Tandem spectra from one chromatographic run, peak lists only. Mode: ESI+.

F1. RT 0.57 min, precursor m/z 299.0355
 ProductMz          I
---------------------
   198.994       1000
   199.998         46
   200.994        361
   208.991        180
   210.986         50
   299.036        681

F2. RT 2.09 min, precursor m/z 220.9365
 ProductMz          I
---------------------
   131.058        115
   132.068        193
   145.074         62
   158.082         34
   173.109       1000
   174.112        183
   201.104        611
   202.107        111
   219.115        501

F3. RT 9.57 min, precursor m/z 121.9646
 ProductMz          I
---------------------
   106.063        388
   107.072       1000
   121.964        146
